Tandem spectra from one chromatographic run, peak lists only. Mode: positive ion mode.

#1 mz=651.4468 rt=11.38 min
395.2534|88
467.3105|87
512.3300|85
519.3333|86
534.3431|88
540.3583|88
548.3536|89
648.4246|100
649.1896|85
649.4406|93

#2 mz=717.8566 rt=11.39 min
117.0945|77
409.2676|82
431.2805|82
433.2763|86
438.2881|100
447.2915|94
460.2996|83
467.3090|76
489.3223|74
665.4404|73

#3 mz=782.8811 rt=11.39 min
117.0950|100
157.1248|67
175.1339|76
410.2561|71
439.2761|57
468.3008|55
497.3180|62
505.3327|63
526.3411|56
737.5017|67

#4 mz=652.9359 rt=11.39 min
117.0945|8
432.2726|6
438.2840|5
439.2787|6
453.2887|6
467.3082|6
468.2978|6
482.3141|6
525.3483|6
652.9362|100

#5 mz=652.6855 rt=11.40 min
133.0908|4
144.0801|4
175.1350|4
438.2864|3
467.3131|5
496.3275|4
519.3356|4
555.3615|4
649.4238|4
652.6852|100

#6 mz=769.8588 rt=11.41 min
99.0846|5
117.0947|4
175.1357|4
409.2691|4
446.2870|4
467.3096|4
475.3081|5
504.3267|5
721.1628|5
769.8581|100

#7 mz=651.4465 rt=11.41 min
175.1341|100
431.2758|62
453.2966|49
467.3051|66
467.8128|69
525.3528|54
547.3655|50
648.4372|62
649.1787|52
649.4290|52

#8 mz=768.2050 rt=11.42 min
117.0945|100
175.1352|63
438.2874|57
446.2865|62
447.2930|54
467.3089|50
475.3055|60
721.4938|51
737.5017|53
753.4966|50

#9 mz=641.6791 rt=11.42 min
117.0938|4
395.2558|4
439.2794|4
446.2900|4
482.3131|4
490.3107|4
504.3313|5
562.3712|4
563.3635|4
641.6770|100

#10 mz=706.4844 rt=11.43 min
389.2509|6
409.2673|7
438.2884|8
447.2921|7
467.3085|8
496.3297|6
505.3340|6
621.4175|6
679.4592|7
706.4845|100

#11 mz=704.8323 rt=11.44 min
389.2506|80
409.2680|71
438.2886|95
447.2926|100
467.3096|94
496.3312|67
505.3345|86
563.3749|76
621.4172|88
679.4583|97

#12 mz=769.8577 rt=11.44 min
117.0949|5
157.1259|4
409.2672|5
417.2648|4
446.2843|4
447.2907|5
475.3028|4
496.3305|4
505.3320|4
769.8575|100

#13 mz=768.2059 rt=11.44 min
117.0950|100
175.1357|72
233.1753|61
389.2505|67
446.2853|74
475.3042|57
505.3379|75
533.3469|65
621.4174|70
737.4997|71

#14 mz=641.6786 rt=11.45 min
117.0942|5
175.1355|4
453.3006|4
467.3088|4
468.2948|4
482.3163|4
490.3203|3
496.3254|3
519.3391|3
641.6788|100

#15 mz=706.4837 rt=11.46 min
389.2512|6
409.2675|7
438.2865|8
447.2920|7
467.3083|7
496.3305|6
505.3339|7
621.4174|6
679.4585|7
706.4841|100

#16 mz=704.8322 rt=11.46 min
389.2518|82
409.2673|85
438.2874|92
447.2926|100
467.3076|88
496.3289|82
505.3342|92
563.3751|82
621.4172|89
679.4583|99

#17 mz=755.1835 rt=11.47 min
175.1357|5
424.2744|5
438.2896|5
453.2898|5
482.3156|5
511.3348|5
706.1490|6
706.4816|9
737.5015|4
755.1829|100

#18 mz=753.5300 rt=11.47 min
175.1353|69
409.2690|60
424.2717|59
453.2920|71
482.3165|60
505.3344|58
563.3733|56
621.4159|63
706.1505|83
706.4833|100

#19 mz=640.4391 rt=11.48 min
133.0883|74
380.2425|55
409.2685|54
431.2770|53
438.2937|61
447.2893|100
467.3120|54
525.3522|58
547.3620|67
621.4105|53

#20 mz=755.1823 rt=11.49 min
389.2517|4
395.2513|5
438.2883|4
467.3099|4
482.3114|5
505.3356|4
511.3367|4
706.1512|4
706.4841|6
755.1829|100

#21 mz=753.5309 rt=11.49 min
117.0946|72
175.1348|65
424.2733|70
438.2881|62
447.2899|88
453.2925|62
482.3150|67
679.4592|58
706.1509|86
706.4828|100

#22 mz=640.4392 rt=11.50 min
87.0471|62
380.2448|59
389.2426|54
438.2865|86
447.2787|62
467.3108|84
505.3263|73
525.3585|100
534.3352|61
563.3757|55

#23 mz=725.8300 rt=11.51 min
438.2896|10
447.2926|10
467.3119|11
706.1494|74
706.4837|90
706.8185|45
707.1519|19
707.4828|9
722.1642|9
725.8322|100

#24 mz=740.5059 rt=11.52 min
431.2805|6
438.2881|6
447.2932|5
489.3182|6
496.3332|6
720.8246|8
721.1602|11
721.4925|6
737.4985|7
740.5063|100

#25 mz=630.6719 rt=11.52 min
226.9515|7
438.2989|5
460.2973|3
467.3054|3
482.3184|3
489.3228|3
496.3267|4
525.3504|4
541.3453|3
630.6716|100

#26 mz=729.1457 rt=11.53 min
706.1509|62
706.4851|61
706.8184|43
707.1542|24
707.4857|10
725.4958|64
725.8307|100
726.1657|84
726.4997|37
726.8351|13

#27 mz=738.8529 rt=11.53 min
117.0945|91
389.2500|63
467.3099|62
496.3329|71
563.3733|66
721.1628|66
735.4977|70
735.8361|100
736.1721|76
736.7411|72

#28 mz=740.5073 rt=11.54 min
117.0948|7
389.2515|6
431.2802|5
433.2767|5
438.2885|6
460.3011|7
467.3106|5
679.4551|5
737.5008|5
740.5074|100

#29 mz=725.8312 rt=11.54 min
380.2473|8
409.2679|9
438.2883|10
447.2922|9
467.3103|9
706.1503|38
706.4855|44
706.8207|21
707.1525|10
725.8320|100

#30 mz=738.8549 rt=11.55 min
117.0942|100
409.2686|66
431.2813|75
447.2927|79
460.2995|69
505.3330|56
563.3782|58
679.4573|55
735.8357|65
736.4967|60

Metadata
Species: Mus musculus
Acquired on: impact
Method: LC-MS C18 positive ESI, maXis Impact
Treatment: Trypanosoma cruzi infection (CL+Luc)
Health: Chagas disease (infected)
Material: feces
Time: day 35 post-infection
Infection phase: post
Latitude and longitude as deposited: 32.84 N, 117.26 W
Extract: 50% methanol
Keywords: Chagas, fecal, Trypanosoma cruzi
MassIVE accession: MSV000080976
